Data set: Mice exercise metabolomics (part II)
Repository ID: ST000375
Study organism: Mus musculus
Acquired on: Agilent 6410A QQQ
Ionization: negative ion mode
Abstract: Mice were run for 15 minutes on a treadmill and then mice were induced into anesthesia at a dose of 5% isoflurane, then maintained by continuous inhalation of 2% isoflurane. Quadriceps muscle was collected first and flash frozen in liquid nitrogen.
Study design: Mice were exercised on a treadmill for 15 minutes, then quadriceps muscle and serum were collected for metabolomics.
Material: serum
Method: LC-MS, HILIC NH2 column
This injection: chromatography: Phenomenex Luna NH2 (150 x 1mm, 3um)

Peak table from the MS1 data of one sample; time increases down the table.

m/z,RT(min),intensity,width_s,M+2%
227.203,12.36,1.1e3,72,-
256.236,12.36,1.1e3,4,-
212.930,12.36,8.6e2,8,-
196.906,12.36,8.4e2,15,-
389.123,12.38,8.6e2,25,-
253.018,12.40,1.1e3,6,-
472.250,12.40,8.4e2,101,-
663.351,12.40,7.8e2,41,-
276.052,12.41,1.4e3,81,-
208.072,12.41,1.4e3,17,-
285.102,12.45,2.1e3,69,-
333.110,12.45,9.0e2,9,-
230.992,12.45,7.7e2,7,-
284.267,12.46,9.4e2,18,-
367.066,12.48,8.4e2,26,-
171.140,12.50,1.5e3,145,-
334.147,12.50,7.5e2,63,-
331.107,12.51,1.9e3,44,-
433.295,12.51,1.0e3,13,-
250.044,12.53,1.1e3,10,-
304.064,12.53,1.0e3,53,-
444.240,12.53,8.0e2,9,-
515.284,12.55,9.2e2,51,-
174.060,12.55,8.4e2,18,-
341.034,12.56,1.1e3,16,-
327.020,12.58,1.9e3,42,-
136.892,12.58,1.7e3,200,-
212.932,12.58,1.0e3,26,-
326.024,12.58,9.2e2,8,-
488.279,12.58,7.9e2,11,-
327.016,12.60,2.0e3,9,-
257.821,12.60,1.5e3,66,-
275.056,12.61,7.9e2,10,-
208.075,12.65,1.3e3,31,-
635.353,12.66,1.1e3,14,-
235.184,12.66,7.9e2,42,-
292.892,12.68,1.6e3,21,-
270.940,12.70,8.7e2,8,-
180.993,12.70,7.6e2,43,-
332.918,12.73,8.3e2,17,-
129.093,12.73,7.5e2,47,-
195.037,12.75,1.5e3,15,-
271.159,12.75,8.6e2,38,-
581.369,12.76,7.9e2,19,-
211.936,12.80,8.9e2,12,-
290.912,12.81,1.0e3,9,-
169.836,12.81,9.0e2,82,-
317.095,12.81,8.2e2,39,-
230.987,12.81,7.9e2,21,-
199.172,12.83,8.1e2,53,-
326.029,12.85,1.1e3,21,-
196.998,12.85,7.9e2,19,-
289.912,12.88,9.2e2,47,-
174.955,12.90,1.8e3,7,-
329.097,12.90,9.4e2,29,-
270.933,12.90,9.1e2,16,-
502.260,12.90,7.4e2,24,-
285.099,12.91,1.4e3,9,-
661.372,12.91,8.3e2,78,-
290.907,12.93,8.9e2,8,-
201.806,12.93,7.5e2,9,-
235.181,12.95,8.1e2,29,-
248.047,12.96,2.2e3,39,-
256.239,12.96,1.4e3,64,-
433.296,12.96,9.5e2,24,-
201.803,12.96,8.8e2,35,-
327.018,13.00,1.9e3,32,-
330.929,13.00,1.4e3,22,-
174.834,13.00,1.1e3,34,-
134.868,13.01,1.6e3,10,-
208.072,13.03,1.2e3,27,-
270.940,13.03,8.6e2,9,-
486.251,13.03,8.4e2,32,-
276.055,13.05,1.1e3,10,-
194.908,13.06,1.8e3,112,-
332.918,13.06,8.5e2,26,-
196.904,13.08,1.2e3,28,-
130.995,13.10,7.7e2,31,-
347.091,13.11,1.1e3,34,-
172.834,13.15,1.9e3,53,-
164.836,13.15,9.2e2,7,-
263.057,13.16,1.4e3,46,-
168.836,13.16,1.1e3,7,-
195.035,13.20,1.7e3,24,-
212.931,13.20,1.2e3,18,-
444.240,13.20,9.4e2,34,-
519.272,13.20,9.4e2,68,-
331.109,13.26,1.5e3,11,-
268.902,13.26,1.2e3,47,-
326.029,13.26,1.2e3,26,-
313.913,13.26,7.7e2,15,-
164.838,13.28,1.3e3,129,-
196.998,13.28,8.0e2,34,-
250.982,13.33,1.8e3,10,-
297.828,13.35,9.8e2,9,-
529.292,13.35,9.1e2,40,-
288.072,13.35,8.4e2,13,-
192.074,13.35,7.7e2,16,-
402.996,13.36,7.7e2,36,-
208.075,13.38,1.3e3,18,-
299.823,13.38,9.5e2,29,-
132.871,13.40,1.6e3,112,-
326.025,13.40,9.7e2,8,-
314.912,13.40,8.1e2,14,-
345.091,13.41,2.1e3,50,-
173.960,13.43,1.5e3,74,-
214.917,13.43,1.5e3,63,-
661.373,13.43,8.3e2,21,-
161.844,13.45,2.0e3,45,-
488.281,13.45,1.2e3,49,-
134.867,13.46,1.8e3,28,-
336.901,13.46,1.7e3,71,-
136.937,13.46,1.7e3,90,-
250.985,13.46,1.6e3,11,-
268.905,13.46,1.4e3,17,-
330.921,13.46,1.4e3,13,-
211.936,13.46,1.3e3,11,-
174.834,13.46,9.1e2,24,-
274.878,13.46,8.1e2,26,-
129.097,13.46,7.7e2,15,-
248.048,13.48,1.6e3,32,-
270.940,13.48,9.6e2,21,-
515.285,13.48,8.0e2,19,-
433.297,13.50,1.2e3,44,-
136.893,13.50,1.2e3,24,-
196.906,13.50,1.1e3,13,-
289.911,13.50,1.1e3,50,-
444.238,13.50,7.9e2,18,-
250.044,13.50,7.7e2,15,-
327.020,13.53,1.5e3,72,-
177.040,13.53,9.1e2,12,-
227.202,13.53,8.1e2,41,-
529.288,13.55,7.6e2,5,-
180.992,13.55,7.5e2,41,-
194.907,13.56,2.0e3,5,-
192.070,13.56,9.0e2,30,-
288.070,13.56,7.9e2,12,-
463.268,13.56,7.9e2,8,-
276.049,13.56,7.7e2,8,-
248.045,13.58,1.2e3,11,-
263.054,13.58,1.1e3,22,-
347.088,13.58,9.3e2,5,-
720.060,13.60,1.8e3,9,46
698.081,13.60,1.7e3,9,39
250.983,13.60,1.6e3,22,-
417.070,13.60,1.0e3,10,-
208.070,13.63,9.1e2,9,-
129.094,13.63,7.6e2,19,-
212.930,13.65,1.2e3,14,-
330.920,13.65,1.1e3,6,-
470.254,13.65,9.6e2,12,-
221.843,13.65,8.2e2,13,-
209.067,13.66,8.6e2,22,-
176.047,13.68,1.6e3,124,-
347.094,13.68,8.0e2,30,-
255.825,13.70,2.1e3,53,-
211.936,13.70,9.4e2,10,-
272.887,13.70,8.4e2,33,-
274.885,13.71,9.2e2,6,-
136.939,13.73,1.6e3,29,-
196.904,13.73,1.3e3,20,-
115.078,13.73,1.2e3,19,-
172.837,13.75,1.5e3,39,-
338.901,13.75,7.8e2,9,-
326.026,13.76,9.8e2,6,-
259.818,13.76,9.2e2,10,-
263.059,13.76,8.7e2,27,-
661.370,13.76,7.5e2,14,-
299.820,13.78,9.3e2,29,-
168.841,13.78,9.2e2,8,-
297.824,13.80,1.6e3,44,-
219.847,13.80,1.4e3,63,-
366.888,13.81,1.6e3,57,-
330.925,13.81,1.3e3,7,-
256.238,13.81,1.2e3,27,-
208.074,13.81,1.0e3,13,-
257.929,13.81,9.5e2,58,-
274.881,13.81,8.0e2,8,-
276.053,13.81,7.4e2,17,-
256.242,13.83,1.0e3,14,-
515.290,13.83,7.7e2,20,-
261.060,13.85,2.0e3,32,-
164.841,13.85,1.3e3,18,-
136.895,13.85,9.3e2,8,-
272.891,13.85,9.3e2,12,-
314.911,13.85,9.2e2,10,-
121.034,13.85,7.7e2,11,-
268.903,13.86,1.3e3,26,-
171.141,13.86,1.2e3,61,-
270.940,13.86,1.1e3,12,-
270.900,13.88,8.2e2,12,-
195.034,13.90,1.4e3,21,-
255.826,13.91,2.0e3,23,-
285.103,13.91,1.4e3,31,-
637.358,13.93,8.0e2,19,-
177.042,13.93,7.9e2,14,-
136.893,13.95,1.2e3,27,-
326.027,13.95,1.0e3,57,-
447.273,13.95,8.0e2,41,-
169.837,13.95,7.8e2,25,-
330.925,13.96,1.4e3,6,-
221.846,13.96,1.2e3,57,-
168.839,13.96,1.1e3,45,-
311.908,13.96,1.0e3,31,-
211.938,13.96,9.4e2,7,-
193.059,13.98,1.1e3,10,-
288.075,13.98,7.8e2,9,-
274.055,14.01,2.1e3,56,-
470.261,14.01,1.0e3,27,-
209.068,14.01,9.5e2,51,-
581.372,14.05,8.0e2,27,-
250.983,14.06,1.9e3,18,-
304.063,14.06,7.5e2,45,-
470.254,14.08,8.3e2,7,-
329.095,14.08,8.2e2,22,-
176.047,14.13,1.6e3,12,-
248.048,14.13,1.2e3,14,-
517.278,14.13,7.8e2,44,-
180.996,14.13,7.6e2,15,-
501.266,14.15,1.3e3,183,-
299.825,14.15,1.1e3,26,-
515.286,14.15,8.0e2,23,-
352.856,14.16,8.1e2,6,-
330.083,14.18,8.9e2,27,-
449.293,14.18,8.2e2,19,-
347.090,14.18,7.5e2,8,-
263.061,14.20,8.7e2,10,-
257.824,14.21,1.9e3,10,-
161.846,14.21,1.9e3,19,-
250.986,14.21,1.5e3,17,-
164.840,14.21,1.2e3,22,-
505.276,14.21,8.2e2,32,-
330.927,14.23,1.3e3,7,-
365.891,14.23,8.3e2,46,-
489.281,14.25,1.8e3,129,-
449.297,14.25,8.5e2,4,-
513.296,14.25,8.1e2,72,-
505.284,14.25,8.0e2,7,-
212.934,14.26,1.4e3,53,-
157.127,14.28,1.9e3,56,-
635.359,14.28,1.7e3,144,-
486.255,14.28,7.8e2,20,-
488.286,14.30,1.1e3,28,-
274.884,14.30,7.6e2,18,-
268.905,14.31,1.6e3,26,-
256.238,14.31,1.1e3,24,-
331.102,14.31,8.0e2,14,-
136.939,14.33,1.7e3,45,-
211.936,14.33,1.4e3,25,-
299.821,14.33,1.3e3,27,-
168.842,14.33,1.0e3,26,-
637.353,14.33,8.4e2,25,-
219.850,14.35,1.5e3,36,-
219.847,14.36,1.6e3,34,-
193.058,14.36,1.3e3,31,-
248.046,14.36,1.1e3,28,-
274.880,14.36,1.0e3,49,-
444.240,14.38,8.4e2,7,-
339.036,14.40,1.7e3,47,-
433.299,14.40,1.4e3,61,-
176.051,14.40,1.3e3,44,-
195.906,14.41,8.1e2,19,-
855.979,14.43,7.5e2,43,-
417.072,14.45,9.8e2,57,-
461.275,14.46,1.3e3,37,-
581.365,14.46,9.3e2,14,-
449.293,14.46,8.3e2,32,-
201.806,14.46,7.6e2,17,-
268.904,14.48,1.7e3,27,-
172.835,14.48,1.3e3,22,-
290.908,14.48,9.8e2,5,-
227.205,14.48,8.0e2,32,-
169.835,14.48,8.0e2,28,-
214.919,14.50,1.5e3,18,-
501.270,14.50,1.1e3,15,-
132.871,14.51,1.3e3,24,-
637.352,14.51,7.8e2,24,-
136.894,14.53,1.2e3,14,-
330.923,14.55,1.4e3,37,-
272.890,14.55,9.3e2,13,-
159.848,14.56,1.7e3,74,-
297.826,14.56,1.7e3,53,-
174.958,14.56,1.7e3,14,-
503.277,14.58,1.8e3,161,-
170.836,14.58,1.6e3,24,-
176.047,14.58,1.5e3,20,-
444.242,14.58,9.3e2,21,-
332.919,14.58,8.2e2,41,-
261.062,14.60,2.1e3,16,-
339.040,14.60,1.7e3,7,-
161.847,14.60,1.6e3,7,-
299.825,14.60,1.5e3,26,-
115.079,14.60,1.3e3,68,-
201.807,14.60,9.0e2,9,-
501.264,14.63,1.0e3,16,-
519.274,14.63,8.8e2,63,-
164.838,14.65,1.2e3,34,-
488.282,14.65,8.8e2,15,-
161.844,14.66,1.8e3,16,-
208.075,14.66,1.3e3,46,-
59.017,14.66,8.9e2,24,-
259.922,14.66,8.0e2,22,-
177.037,14.66,7.9e2,12,-
313.910,14.66,7.9e2,77,-
212.930,14.68,1.0e3,8,-
193.057,14.68,1.0e3,16,-
460.238,14.68,7.4e2,19,-
211.934,14.70,1.4e3,28,-
285.100,14.70,1.3e3,45,-
270.937,14.70,1.3e3,10,-
311.911,14.70,1.2e3,32,-
290.911,14.70,1.1e3,20,-
257.926,14.70,8.6e2,16,-
195.908,14.70,8.2e2,11,-
274.059,14.73,1.3e3,9,-
461.270,14.73,1.2e3,27,-
337.902,14.73,9.1e2,19,-
253.026,14.73,8.2e2,11,-
214.916,14.75,1.8e3,17,-
274.054,14.75,1.7e3,24,-
212.936,14.75,1.1e3,8,-
515.287,14.75,8.7e2,18,-
163.842,14.75,8.1e2,57,-
201.802,14.75,7.5e2,8,-
366.890,14.76,2.1e3,60,20
250.983,14.76,1.4e3,8,-
173.962,14.76,1.3e3,13,-
314.908,14.76,1.2e3,147,-
136.891,14.76,1.0e3,16,-
310.906,14.80,2.2e3,61,-
289.913,14.80,1.4e3,48,-
174.957,14.80,1.1e3,6,-
333.800,14.80,8.4e2,9,-
293.890,14.80,7.4e2,18,-
330.927,14.81,1.6e3,7,-
132.997,14.83,8.7e2,5,-
326.033,14.83,7.4e2,16,-
503.288,14.88,1.8e3,7,-
176.057,14.88,1.3e3,6,-
635.369,14.90,1.3e3,5,-
136.902,14.90,1.1e3,5,-
501.277,14.90,1.1e3,10,-
161.854,14.91,1.6e3,6,-
173.968,14.91,1.5e3,12,-
268.913,14.91,1.5e3,6,-
168.849,14.91,8.1e2,5,-
332.926,14.91,7.4e2,12,-
339.047,14.93,1.7e3,6,-
136.948,14.93,1.6e3,6,-
208.084,14.93,1.0e3,5,-
517.283,14.93,7.6e2,10,-
489.292,14.95,1.9e3,6,-
257.832,14.95,1.8e3,6,-
274.065,14.95,1.3e3,6,-
299.832,14.95,1.1e3,6,-
256.249,14.95,1.1e3,7,-
132.882,14.95,1.0e3,6,-
637.359,14.95,8.0e2,10,-
327.026,14.96,1.3e3,13,-
488.290,14.96,1.1e3,32,-
470.264,14.98,8.1e2,10,-
174.835,15.00,7.4e2,7,-
209.937,15.01,2.2e3,7,-
311.910,15.01,1.3e3,6,-
143.109,15.01,1.0e3,7,-
209.068,15.01,9.3e2,7,-
274.879,15.01,8.8e2,6,-
257.933,15.03,1.0e3,22,-
477.271,15.03,7.9e2,36,-
529.293,15.05,7.7e2,58,-
214.916,15.06,1.5e3,7,-
365.889,15.06,9.6e2,7,-
519.277,15.06,8.2e2,18,-
201.809,15.06,8.2e2,12,-
313.908,15.06,7.6e2,7,-
263.057,15.06,7.4e2,12,-
297.826,15.08,1.7e3,8,-
256.240,15.08,1.0e3,7,-
259.819,15.08,9.1e2,18,-
515.284,15.08,8.2e2,16,-
337.903,15.08,7.9e2,8,-
283.268,15.10,2.1e3,10,-
157.129,15.10,2.0e3,19,-
219.850,15.10,1.7e3,26,-
268.905,15.10,1.6e3,32,-
314.909,15.10,1.5e3,38,-
196.905,15.10,1.5e3,7,-
115.082,15.10,1.3e3,16,-
221.845,15.10,1.3e3,7,-
172.836,15.10,1.1e3,6,-
59.016,15.10,8.0e2,7,-
288.072,15.10,7.5e2,20,-
366.890,15.11,1.9e3,69,-
159.848,15.11,1.6e3,7,-
272.887,15.11,1.1e3,12,-
209.071,15.15,9.6e2,4,-
208.077,15.15,8.9e2,11,-
290.913,15.16,1.4e3,23,-
270.943,15.16,1.3e3,10,-
132.874,15.16,1.1e3,7,-
